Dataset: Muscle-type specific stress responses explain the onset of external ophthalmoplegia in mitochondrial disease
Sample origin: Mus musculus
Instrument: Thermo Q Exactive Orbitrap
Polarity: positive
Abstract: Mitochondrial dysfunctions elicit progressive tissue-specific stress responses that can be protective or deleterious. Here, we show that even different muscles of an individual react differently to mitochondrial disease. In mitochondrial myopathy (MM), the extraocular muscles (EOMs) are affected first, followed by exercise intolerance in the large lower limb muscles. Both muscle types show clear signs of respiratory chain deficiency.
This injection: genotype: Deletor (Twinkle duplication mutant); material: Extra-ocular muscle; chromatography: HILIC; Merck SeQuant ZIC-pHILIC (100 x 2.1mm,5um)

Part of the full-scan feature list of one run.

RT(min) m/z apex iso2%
14.02 94.926 1.0e5 -
14.02 384.794 9.2e4 -
14.04 83.060 2.0e6 -
14.04 59.061 1.4e6 -
14.04 344.840 4.2e5 -
14.04 234.834 3.2e5 -
14.04 175.144 2.5e5 -
14.04 506.797 1.4e5 -
14.04 590.779 1.2e5 -
14.06 176.867 2.9e5 -
14.06 406.840 1.3e5 -
14.06 94.926 1.1e5 -
14.06 346.838 1.1e5 -
14.06 644.708 1.0e5 -
14.10 58.065 1.8e5 -
14.10 164.898 1.3e5 -
14.10 252.844 1.2e5 -
14.10 157.134 9.8e4 -
14.12 340.804 1.7e5 -
14.12 176.864 1.4e5 -
14.14 260.858 1.4e6 -
14.14 354.780 8.8e5 -
14.14 301.152 2.0e5 -
14.14 606.753 1.9e5 -
14.14 324.856 1.4e5 -
14.14 544.752 1.0e5 -
14.16 360.814 8.8e5 -
14.16 338.806 6.0e5 -
14.16 322.858 5.4e5 -
14.16 622.727 3.4e5 -
14.16 422.814 3.2e5 -
14.16 522.771 3.1e5 -
14.16 444.796 2.6e5 -
14.16 290.800 2.1e5 -
14.16 218.892 1.1e5 -
14.16 424.812 1.1e5 -
14.16 306.902 9.2e4 -
14.16 222.902 9.0e4 -
14.18 59.061 1.5e6 -
14.18 212.852 1.3e6 -
14.18 174.896 1.0e6 -
14.18 82.053 6.1e5 -
14.18 356.778 2.9e5 -
14.18 161.905 2.7e5 -
14.18 160.896 2.0e5 -
14.18 203.223 1.8e5 -
14.18 180.877 9.6e4 -
14.20 104.071 1.1e6 -
14.20 262.856 3.2e5 -
14.20 382.796 2.9e5 -
14.20 362.812 2.6e5 -
14.20 462.768 2.3e5 -
14.20 81.988 2.0e5 -
14.20 560.726 1.3e5 -
14.21 83.060 2.0e6 -
14.21 460.770 5.6e5 -
14.21 140.918 2.8e5 -
14.21 624.725 1.6e5 -
14.21 416.742 1.5e5 -
14.21 315.791 9.5e4 -
14.23 79.990 2.1e6 -
14.23 94.926 2.0e5 -
14.23 524.769 1.4e5 -
14.23 118.082 1.3e5 -
14.23 660.682 1.2e5 -
14.25 138.919 1.6e6 -
14.25 238.876 4.2e5 -
14.25 236.149 1.7e5 -
14.25 252.806 1.6e5 -
14.25 540.743 1.6e5 -
14.25 302.810 1.4e5 -
14.25 722.681 9.0e4 -
14.27 372.752 2.4e5 -
14.27 58.065 2.3e5 -
14.27 236.838 1.1e5 -
14.29 338.832 1.2e6 32
14.29 476.744 6.5e5 -
14.29 414.744 4.8e5 -
14.29 398.770 4.2e5 -
14.29 478.742 3.0e5 -
14.29 250.843 2.7e5 -
14.29 440.786 2.4e5 -
14.29 640.699 2.2e5 -
14.29 306.774 1.9e5 -
14.29 436.725 1.9e5 -
14.29 332.789 1.2e5 -
14.29 312.808 1.2e5 -
14.31 114.066 2.1e6 -
14.31 376.788 1.3e6 -
14.31 316.785 1.2e6 -
14.31 180.872 8.7e5 -
14.31 278.830 8.1e5 -
14.31 234.840 7.7e5 -
14.31 277.095 2.3e5 -
14.31 156.042 2.0e5 -
14.31 400.768 1.8e5 -
14.31 98.926 1.7e5 -
14.31 676.655 9.0e4 -
14.33 370.754 5.8e5 -
14.33 438.788 5.5e5 -
14.33 638.700 3.5e5 -
14.33 576.700 1.5e5 -
14.33 153.139 9.2e4 -
14.35 250.808 5.7e5 -
14.35 538.745 4.3e5 -
14.37 378.786 4.7e5 -
14.37 318.783 1.8e5 -
14.39 109.076 1.3e5 -
14.39 240.874 1.2e5 -
14.39 74.098 8.9e4 -
14.41 144.927 2.0e6 -
14.41 83.060 1.9e6 -
14.41 126.103 1.5e6 -
14.41 250.051 8.4e5 -
14.41 176.869 6.2e5 -
14.41 82.053 5.6e5 -
14.41 118.082 1.9e5 -
14.41 234.865 1.8e5 -
14.41 280.828 1.2e5 -
14.43 138.919 1.3e6 -
14.43 160.908 1.2e5 -
14.43 416.915 1.2e5 -
14.43 176.888 1.1e5 -
14.43 176.937 9.8e4 -
14.45 176.868 4.8e5 -
14.45 214.850 3.3e5 -
14.45 243.981 1.1e5 -
14.47 194.877 3.2e5 -
14.47 160.909 1.0e5 -
14.49 59.061 1.4e6 -
14.51 152.920 1.1e5 -
14.53 204.154 4.6e5 -
14.53 58.065 2.1e5 -
14.53 118.083 1.3e5 -
14.55 153.958 1.3e5 -
14.57 90.091 5.9e5 -
14.57 137.980 1.6e5 -
14.68 58.065 2.1e5 -
14.74 104.071 1.1e6 -
14.80 132.077 1.5e6 -
14.82 83.060 1.5e6 -
14.82 64.016 6.8e5 -
14.88 347.229 1.7e5 -
14.96 136.022 4.4e5 -
14.96 298.187 1.7e5 -
15.00 191.139 2.9e5 -
15.02 104.107 1.6e6 -
15.02 59.061 1.1e6 -
15.02 118.083 1.6e5 -
15.04 204.134 1.2e5 -
15.06 171.053 9.0e4 -
15.08 116.071 4.7e5 -
15.08 58.065 2.0e5 -
15.10 144.928 4.1e5 -
15.10 118.082 1.1e5 -
15.12 133.097 1.0e6 -
15.12 218.150 3.0e5 -
15.12 177.087 1.5e5 -
15.16 115.087 1.3e5 -
15.18 59.061 1.1e6 -
15.18 75.100 5.5e5 -
15.18 82.053 4.2e5 -
15.18 118.090 1.5e5 -
15.18 118.091 1.0e5 -
15.24 357.250 1.0e6 -
15.30 58.065 5.4e5 -
15.32 59.061 1.2e6 -
15.32 64.016 3.9e5 -
15.34 104.112 1.2e5 -
15.36 179.128 6.4e5 -
15.36 104.103 5.2e5 -
15.38 83.060 1.6e6 -
15.40 104.102 3.3e5 -
15.42 59.061 1.2e6 -
15.42 139.018 9.8e5 -
15.42 58.065 9.7e5 -
15.42 60.081 8.4e5 -
15.42 157.097 8.0e5 -
15.42 136.022 5.6e5 -
15.42 69.045 3.5e5 -
15.42 179.630 1.7e5 -
15.42 172.133 1.2e5 -
15.42 180.904 1.2e5 -
15.42 223.108 1.0e5 -
15.44 151.097 2.6e5 -
15.46 61.040 5.9e5 -
15.48 58.065 1.1e6 -
15.48 88.076 8.9e5 -
15.49 139.018 9.2e5 -
15.49 104.112 4.2e5 -
15.49 325.161 1.3e5 -
15.51 83.060 1.7e6 -
15.51 104.071 1.5e6 -
15.51 139.123 5.0e5 -
15.51 82.053 4.9e5 -
15.51 104.078 2.6e5 -
15.51 104.116 2.3e5 -
15.51 104.117 2.2e5 -
15.51 193.134 1.6e5 -
15.53 104.104 1.2e6 27
15.53 60.081 1.1e6 -
15.53 106.086 3.2e5 -
15.53 104.135 2.9e5 -
15.53 104.097 2.2e5 -
15.55 104.079 3.1e5 -
15.55 59.073 3.1e5 -
15.55 104.113 2.7e5 -
15.55 104.118 2.4e5 -
15.55 75.094 9.0e4 -
15.57 105.104 5.8e5 -
15.59 144.102 2.5e5 -
15.59 118.091 1.1e5 -
15.61 199.084 1.8e5 -
15.63 228.820 1.4e5 -
15.63 103.994 1.0e5 -
15.65 161.129 1.5e6 -
15.67 180.105 1.0e5 -
15.69 132.077 1.5e6 -
15.69 59.061 1.2e6 -
15.75 189.135 1.1e6 -
15.75 180.105 1.5e5 -
15.79 61.040 5.5e5 -
15.85 61.040 5.5e5 -
15.91 76.076 5.2e5 -
15.99 105.110 6.9e5 -
15.99 74.095 1.3e5 -
15.99 118.083 1.3e5 -
16.01 103.087 1.3e5 -
16.07 105.110 5.0e5 -
16.11 147.113 1.3e6 -
16.11 139.018 1.1e6 -
16.11 148.097 3.8e5 -
16.11 82.053 2.7e5 -
16.11 265.112 2.1e5 -
16.11 378.959 1.0e5 -
16.13 115.087 9.3e4 -
16.15 104.071 1.3e6 -
16.19 232.166 9.4e4 -
16.22 61.040 5.1e5 -
16.28 112.087 6.8e5 -
16.28 123.594 1.5e5 -
16.28 207.051 1.4e5 -
16.28 223.025 1.1e5 -
16.30 185.069 9.3e5 -
16.30 58.065 2.5e5 -
16.30 247.178 9.6e4 -
16.32 358.201 6.7e5 -
16.32 293.218 1.8e5 -
16.34 59.061 1.1e6 -
16.34 212.084 9.3e4 -
16.36 191.103 1.7e6 -
16.36 148.116 1.2e6 -
16.36 84.081 8.1e5 -
16.38 169.095 3.3e5 -
16.38 129.102 2.4e5 -
16.38 128.071 2.3e5 -
16.38 226.086 1.2e5 -
16.38 251.135 1.1e5 -
16.38 210.109 9.6e4 -
16.40 114.066 2.0e6 -
16.40 104.071 1.5e6 -
16.40 132.077 1.1e6 -
16.40 90.055 5.2e5 -
16.40 136.022 4.6e5 -
16.40 267.113 1.3e5 -
16.40 147.108 9.8e4 -
16.46 61.040 5.4e5 -
16.50 136.022 4.5e5 -
16.52 118.091 1.2e5 -
16.52 118.082 9.7e4 -
16.62 139.018 1.4e6 -
16.62 164.128 1.9e5 -
16.72 184.090 9.2e4 -
16.74 58.065 1.9e5 -
16.76 90.055 5.2e5 -
16.82 132.077 5.0e5 -
16.82 139.123 3.5e5 -
16.84 61.040 5.8e5 -
16.88 104.107 5.5e5 -
16.90 58.065 1.9e5 -
16.92 136.022 4.0e5 -
16.92 322.993 3.3e5 -
16.96 82.014 1.3e5 -
16.98 112.091 8.9e4 -
17.00 104.071 1.2e6 -
17.00 341.003 2.6e5 -
17.00 175.110 2.1e5 -
17.00 175.108 1.1e5 -
17.00 60.056 1.0e5 -
17.02 136.022 4.3e5 -
17.04 70.065 2.5e5 -
17.06 176.116 5.9e5 -
17.06 61.040 5.4e5 -
17.06 130.098 3.2e5 -
17.06 127.098 1.9e5 -
17.06 254.093 1.6e5 -
17.08 219.109 1.2e6 -
17.08 158.092 9.5e5 -
17.08 95.060 5.6e5 -
17.08 58.065 2.0e5 -
17.08 213.075 1.9e5 -
17.08 197.101 1.9e5 -
17.08 113.084 1.4e5 -
17.10 104.071 1.2e6 -
17.10 238.115 1.5e5 -
17.10 386.206 1.2e5 -
17.13 74.094 9.3e4 -
17.15 118.082 1.2e5 -
17.15 212.085 9.1e4 -
17.19 59.061 1.0e6 -
17.21 95.060 4.7e5 -
17.21 139.123 3.8e5 -
17.23 83.060 1.0e6 -
17.29 136.022 4.3e5 -
17.33 58.065 1.9e5 -
17.33 118.082 1.1e5 -
17.41 118.082 1.1e5 -
17.43 61.040 5.7e5 -
17.45 260.011 1.6e5 -
17.45 316.961 1.0e5 -
17.51 61.040 5.5e5 -
17.51 176.962 1.6e5 -
17.53 114.066 1.9e6 -
17.53 59.061 9.2e5 -
17.53 203.007 5.7e5 -
17.53 164.067 5.7e5 -
17.53 58.065 1.9e5 -
17.53 300.984 1.2e5 -
17.57 148.097 3.8e5 -
17.57 143.040 3.5e5 -
17.59 118.082 1.0e5 -
17.63 139.018 1.5e6 -
17.63 113.090 4.3e5 -
17.63 189.135 1.6e5 -
17.63 217.951 9.7e4 -
17.67 114.066 1.9e6 -
17.67 83.060 9.3e5 -
17.67 74.098 3.2e5 -
17.73 118.082 1.0e5 -
17.73 74.094 8.9e4 -
17.79 83.060 9.4e5 -
17.79 113.090 4.2e5 -
17.83 59.061 8.6e5 -
17.83 58.065 1.8e5 -
17.91 132.077 4.2e5 -
17.93 139.123 3.6e5 -
17.99 139.123 3.6e5 -
17.99 118.082 1.1e5 -
18.01 90.055 4.8e5 -
18.01 106.086 2.4e5 -
18.01 58.065 1.7e5 -
18.03 83.060 9.8e5 -
18.05 132.077 3.2e5 -
18.07 136.022 4.5e5 -
18.09 244.033 9.2e4 -
18.11 59.061 8.4e5 -
18.15 59.061 8.6e5 -
18.21 118.082 1.2e5 -
18.25 136.022 4.1e5 -
18.25 118.082 1.4e5 -
18.29 61.040 5.8e5 -
18.34 276.975 1.0e5 -
18.36 83.060 8.2e5 -
18.36 136.022 4.6e5 -
18.38 58.065 1.9e5 -
18.38 255.098 1.5e5 -
18.44 83.060 6.9e5 -
18.46 218.984 6.5e5 -
18.46 136.022 5.1e5 -
18.46 143.040 4.6e5 -
18.46 139.123 4.3e5 -
18.46 148.097 3.4e5 -
18.54 83.060 7.5e5 -
18.56 61.040 5.9e5 -
18.58 139.018 1.5e6 -
18.58 123.040 1.2e6 15
18.58 143.040 4.5e5 -
18.58 132.077 2.9e5 -
18.58 180.044 1.8e5 -
18.58 199.990 1.1e5 -
18.60 114.066 2.0e6 -
18.60 104.071 1.5e6 -
18.60 58.065 1.6e5 -
18.66 136.022 5.1e5 -
18.68 118.083 9.2e4 -
18.80 166.065 9.1e4 -
18.82 61.040 5.9e5 -
19.00 136.022 4.9e5 -
19.00 143.040 4.7e5 -
19.00 139.123 4.2e5 -
19.00 74.060 3.6e5 -
19.06 137.071 3.2e5 -
19.14 132.077 4.0e5 -
19.20 58.065 1.7e5 -
19.20 212.084 9.3e4 -
19.22 112.087 2.1e6 -
19.22 136.022 4.6e5 -
19.32 139.018 1.4e6 -
19.32 136.022 5.2e5 -
19.32 139.123 4.2e5 -
